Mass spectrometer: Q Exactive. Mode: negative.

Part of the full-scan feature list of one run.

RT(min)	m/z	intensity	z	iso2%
7.34	287.041	7.5e4	-	-
7.34	333.047	6.9e4	-	-
7.34	126.020	6.8e4	-	-
7.34	279.073	6.0e4	-	-
7.34	152.036	5.6e4	-	-
7.34	130.051	5.4e4	-	-
7.34	260.041	5.2e4	-	-
7.34	201.005	4.8e4	-	-
7.34	162.013	4.8e4	-	-
7.34	840.135	4.5e4	-	-
7.36	393.085	3.1e5	-	-
7.36	274.057	2.9e5	-	-
7.36	379.034	2.2e5	-	-
7.36	394.069	2.2e5	-	-
7.36	365.054	1.8e5	-	-
7.36	245.031	1.7e5	-	-
7.36	288.976	1.6e5	-	-
7.36	374.055	1.4e5	-	-
7.36	319.049	1.2e5	-	-
7.36	333.028	1.2e5	-	-
7.36	392.064	1.0e5	-	-
7.36	361.023	8.7e4	-	-
7.36	367.070	8.2e4	-	-
7.36	263.041	7.7e4	-	-
7.36	152.996	5.0e5	-	-
7.36	116.035	2.0e5	-	-
7.36	176.021	1.5e5	-	-
7.36	349.023	8.8e4	-	-
7.36	822.111	7.4e4	-	-
7.36	244.047	5.9e4	-	-
7.36	249.062	5.1e4	-	-
7.39	129.015	1.4e5	-	-
7.39	317.016	1.1e5	-	-
7.39	175.045	6.3e4	-	-
7.39	320.100	5.8e4	-	-
7.39	332.032	4.7e4	-	-
7.39	101.061	4.7e4	-	-
7.39	345.084	4.5e4	-	-
7.41	393.049	1.4e5	-	-
7.41	72.993	4.2e5	-	-
7.41	270.102	1.5e5	-	-
7.41	353.037	1.5e5	1	-
7.41	289.021	1.2e5	-	-
7.41	128.981	6.9e4	-	-
7.41	113.996	6.3e4	-	-
7.41	346.031	5.7e4	-	-
7.41	423.090	5.3e4	-	-
7.41	180.990	4.5e4	-	-
7.43	392.037	3.9e5	-	-
7.43	425.064	3.0e5	-	-
7.43	367.053	1.8e5	-	-
7.43	375.039	1.2e5	-	-
7.43	332.063	9.7e4	-	-
7.43	411.049	6.1e4	-	-
7.43	432.084	6.1e4	-	-
7.44	127.040	5.9e4	-	-
7.46	189.091	1.3e5	-	-
7.46	272.041	8.8e4	-	-
7.46	128.982	7.2e4	-	-
7.49	71.014	4.9e5	-	-
7.49	408.048	4.9e5	-	-
7.49	88.004	3.9e5	-	-
7.49	460.079	3.2e5	-	-
7.49	404.053	2.6e5	-	-
7.49	441.071	2.2e5	-	-
7.49	433.080	2.1e5	1	-
7.49	191.011	1.9e5	-	-
7.49	869.116	1.9e5	1	-
7.49	228.052	1.5e5	-	-
7.49	217.017	1.5e5	-	-
7.49	407.029	1.4e5	-	-
7.49	291.036	1.3e5	-	-
7.49	493.101	1.3e5	1	-
7.49	478.103	1.2e5	1	-
7.49	359.043	1.2e5	-	-
7.49	392.049	1.2e5	-	-
7.49	303.037	1.2e5	-	-
7.49	287.059	1.1e5	-	-
7.49	190.952	9.8e4	-	-
7.49	393.038	9.4e4	-	-
7.49	171.140	8.6e4	-	-
7.49	126.905	8.2e4	-	-
7.49	115.040	6.9e4	-	-
7.49	172.958	6.9e4	-	-
7.49	86.033	6.5e4	-	-
7.49	145.008	6.4e4	-	-
7.49	449.075	6.3e4	-	-
7.49	435.060	6.0e4	-	-
7.49	421.044	5.8e4	-	-
7.49	418.045	5.8e4	-	-
7.49	186.087	5.7e4	-	-
7.49	183.030	5.4e4	-	-
7.51	265.057	3.1e5	1	-
7.51	205.036	1.8e5	-	-
7.51	191.029	1.4e5	-	-
7.51	637.072	1.3e5	-	-
7.51	215.068	1.3e5	-	-
7.51	784.157	1.1e5	-	-
7.51	191.090	9.5e4	-	-
7.51	868.119	9.4e4	-	-
7.51	905.185	8.7e4	-	-
7.51	129.059	7.4e4	-	-
7.51	290.052	7.2e4	-	-
7.51	129.092	5.8e4	-	-
7.51	193.036	4.6e4	-	-
7.53	475.072	4.5e4	-	-
7.53	471.100	1.5e5	-	-
7.53	470.105	1.3e5	-	-
7.53	655.081	8.1e4	-	-
7.53	187.098	7.7e4	-	-
7.53	451.091	6.3e4	-	-
7.53	447.096	4.8e4	-	-
7.53	276.073	4.8e4	-	-
7.55	233.042	2.0e5	-	-
7.55	364.083	6.3e4	-	-
7.55	261.026	6.2e4	-	-
7.56	72.993	3.8e5	-	-
7.56	243.052	1.4e5	-	-
7.56	153.020	8.9e4	-	-
7.56	199.037	7.8e4	-	-
7.56	143.072	5.1e4	-	-
7.56	249.026	4.5e4	-	-
7.58	304.037	4.8e5	-	-
7.58	453.090	3.6e5	-	-
7.58	297.047	3.5e5	-	-
7.58	273.043	2.8e5	1	-
7.58	531.117	1.8e5	1	-
7.58	374.079	1.7e5	-	-
7.58	191.012	1.4e5	-	-
7.58	469.085	1.1e5	1	-
7.58	129.025	1.0e5	-	-
7.58	276.041	8.5e4	-	-
7.58	410.059	7.5e4	1	-
7.58	477.070	7.2e4	-	-
7.58	260.054	7.0e4	-	-
7.58	128.983	7.0e4	-	-
7.58	96.009	6.2e4	-	-
7.58	352.055	6.2e4	-	-
7.58	253.003	5.7e4	-	-
7.58	145.061	5.3e4	-	-
7.58	272.047	4.8e4	-	-
7.58	530.121	4.8e4	-	-
7.58	288.054	4.7e4	-	-
7.58	147.036	4.4e4	-	-
7.61	478.088	1.8e5	-	-
7.61	215.020	1.3e5	-	-
7.61	233.048	6.6e4	-	-
7.61	638.075	4.9e4	-	-
7.63	404.065	5.5e4	-	-
7.63	476.086	6.4e5	-	-
7.63	83.014	4.9e5	-	-
7.63	306.036	1.8e5	1	-
7.63	201.041	1.7e5	-	-
7.63	279.036	1.4e5	-	-
7.63	324.047	8.1e4	-	-
7.63	439.074	6.7e4	-	-
7.63	157.026	6.0e4	-	-
7.63	432.060	5.6e4	-	-
7.63	417.049	4.8e4	-	-
7.63	157.051	4.7e4	-	-
7.65	259.027	1.5e5	-	-
7.66	106.023	2.9e5	-	-
7.66	141.020	1.2e5	-	-
7.66	107.024	6.1e4	-	-
7.66	303.053	5.9e4	-	-
7.66	228.013	5.6e4	-	-
7.66	81.046	5.2e4	-	-
7.66	103.999	5.0e4	-	-
7.68	420.041	5.0e4	-	-
7.68	218.036	4.4e5	-	-
7.68	277.038	3.9e5	-	-
7.68	207.034	3.7e5	-	-
7.68	322.048	2.6e5	-	-
7.68	475.090	2.0e5	-	-
7.68	487.095	1.8e5	-	-
7.68	322.060	1.6e5	-	-
7.68	477.090	1.3e5	-	-
7.68	304.049	1.0e5	-	-
7.68	172.034	9.8e4	-	-
7.68	321.028	8.4e4	-	-
7.68	131.017	7.0e4	-	-
7.68	149.046	5.6e4	-	-
7.68	175.014	4.9e4	-	-
7.70	319.048	2.9e5	-	-
7.70	505.105	8.6e4	-	-
7.71	421.055	3.3e5	-	-
7.71	438.070	1.8e5	-	-
7.71	405.060	9.1e4	-	-
7.71	293.033	8.6e4	-	-
7.71	440.016	5.9e4	-	-
7.71	128.981	5.9e4	-	-
7.71	217.047	5.5e4	-	-
7.71	125.025	4.6e4	-	-
7.73	87.020	4.2e5	-	-
7.73	352.089	3.7e5	1	-
7.73	321.047	2.7e5	-	-
7.73	420.060	1.5e5	-	-
7.73	220.036	1.4e5	-	-
7.73	221.031	1.2e5	-	-
7.73	129.015	8.8e4	-	-
